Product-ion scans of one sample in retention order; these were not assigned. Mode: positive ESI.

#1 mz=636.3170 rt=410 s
97.065 8
189.092 11
191.070 19
209.082 22
217.087 18
217.123 19
231.138 20
241.123 32
243.138 11
245.080 7
245.117 39
246.124 11
247.096 15
247.133 9
259.133 96
259.169 9
260.138 10
261.148 9
273.113 9
287.129 100
287.164 17
288.133 12
288.172 35
289.143 16
289.179 8
290.115 10
291.122 8
332.162 9

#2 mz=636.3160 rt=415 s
97.065 7
163.075 9
191.071 14
201.092 6
209.081 20
217.087 15
217.123 15
231.138 15
241.123 30
243.138 10
245.117 17
246.124 8
247.097 11
247.133 15
259.133 83
259.170 11
260.138 13
260.177 6
261.149 14
271.170 10
273.112 9
273.149 13
287.128 75
287.163 12
288.135 14
288.172 100
289.143 13
289.176 15

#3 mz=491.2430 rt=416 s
91.894 4
193.050 6
245.089 4
348.672 3
444.533 4
445.232 4
449.187 4
450.201 9
463.207 38
464.208 20
473.232 11
474.233 5
476.219 11
477.219 7
491.243 100

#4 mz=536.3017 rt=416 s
142.080 3
172.918 3
255.055 4
281.247 5
300.284 4
451.370 4
463.211 10
491.243 100
492.247 18

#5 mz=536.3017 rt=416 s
245.166 7
281.247 5
289.155 3
317.150 13
463.213 11
464.215 8
473.235 4
491.243 100
492.176 4
492.246 68
493.248 7

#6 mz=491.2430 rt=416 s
62.888 6
87.110 7
104.846 8
161.059 12
177.055 9
193.050 9
250.284 9
319.108 9
325.179 11
390.141 9
439.786 9
449.234 14
463.208 14
464.211 100
465.218 33
474.237 33
475.236 12
477.223 32
478.225 13

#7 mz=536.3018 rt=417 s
177.115 4
243.149 4
245.165 35
261.160 4
281.247 15
282.251 27
283.254 7
289.154 17
291.170 5
317.150 55
318.153 3
319.238 4
321.178 4
347.234 5
463.212 3
464.215 8
465.218 4
491.242 9
492.247 100
493.249 42
494.253 3

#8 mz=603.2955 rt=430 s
189.091 16
191.070 18
203.107 15
209.081 31
217.086 26
217.122 12
229.086 11
231.137 30
241.122 29
242.126 11
243.139 29
245.081 14
247.097 100
248.100 25
259.133 91
260.137 30
261.149 71
262.153 14
273.113 30
275.128 33
287.128 64
287.164 14
288.135 36
289.144 60
290.147 18
315.161 25
316.167 61
317.172 18

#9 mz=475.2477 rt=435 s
95.086 6
97.065 5
107.967 7
123.042 7
123.081 9
178.134 5
283.263 6
404.163 19
432.193 14
447.216 13
460.222 14
475.248 100

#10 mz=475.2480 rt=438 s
153.055 7
177.055 8
224.267 7
354.990 7
362.308 6
430.246 8
433.189 7
434.200 12
447.215 12
448.215 100
449.221 35
458.241 25
461.230 33
462.229 12
463.034 7

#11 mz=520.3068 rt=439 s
448.219 11
475.251 10
476.251 100
477.257 36

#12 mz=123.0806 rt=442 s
81.070 1
123.081 100

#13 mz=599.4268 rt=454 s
136.076 4
141.054 5
169.050 31
170.054 4
202.123 3
204.139 13
230.118 56
231.121 14
232.134 100
233.137 21
248.128 13
258.113 11
260.129 12
261.132 4
276.123 74
276.154 4
277.127 20
278.140 11
294.134 25
295.137 6
304.118 29
305.121 9
322.129 36
323.132 9
332.187 3

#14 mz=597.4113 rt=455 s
179.034 18
206.081 7
230.118 100
231.121 10
246.113 4
256.098 4
260.091 6
274.107 9
276.123 40
277.127 4
292.118 4
302.103 58
303.106 6
320.114 6
332.188 8

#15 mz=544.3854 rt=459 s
78.027 3
135.081 4
153.055 12
161.060 9
163.075 48
179.070 7
181.050 100
181.086 13
191.071 14
207.066 43
209.081 52
210.086 5
225.076 20
227.969 4
235.060 29
253.071 71
259.747 4
263.129 14
309.136 6
358.883 3
361.292 4
448.423 4
453.150 4

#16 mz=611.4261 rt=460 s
136.076 11
153.055 10
154.086 7
169.050 10
181.050 85
182.053 8
215.106 6
216.139 6
218.156 5
242.118 37
243.121 8
244.110 8
244.133 100
245.136 20
246.149 39
260.130 11
272.128 5
288.123 41
289.126 11
290.139 41
306.134 19
308.150 9
316.118 23
318.133 10
334.129 20
335.134 7
336.145 8
344.187 7

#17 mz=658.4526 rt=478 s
187.075 9
189.091 17
207.102 9
215.071 18
217.086 30
219.066 62
233.081 52
235.097 42
243.065 21
245.081 28
251.091 4
261.076 57
261.148 5
262.080 6
263.092 100
264.094 9
275.128 38
279.087 71
289.071 18
289.144 26
297.097 13
307.081 59
308.085 4
317.139 61
318.142 7
325.092 19
335.148 13
363.146 4

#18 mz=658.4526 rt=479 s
187.076 25
189.092 17
215.071 69
216.074 16
217.086 44
219.066 66
233.081 69
234.085 21
235.097 47
243.065 37
245.081 30
261.076 72
261.149 15
262.080 17
263.092 99
264.095 26
275.128 32
279.086 80
280.091 13
289.074 19
289.143 100
290.147 31
307.082 54
308.084 15
317.139 88
318.141 28
325.091 12
335.148 19

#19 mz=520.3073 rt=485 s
97.065 4
185.136 3
447.211 17
456.076 4
457.234 4
475.248 100
476.254 23

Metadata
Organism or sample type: Homo sapiens
Mass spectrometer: Q Exactive
Treatment: peroxymonosulfate bleaching
Method: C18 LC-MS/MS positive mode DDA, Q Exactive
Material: tooth crown (enamel and dentin)
Data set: phase 3 300 human teeth samples
Keywords: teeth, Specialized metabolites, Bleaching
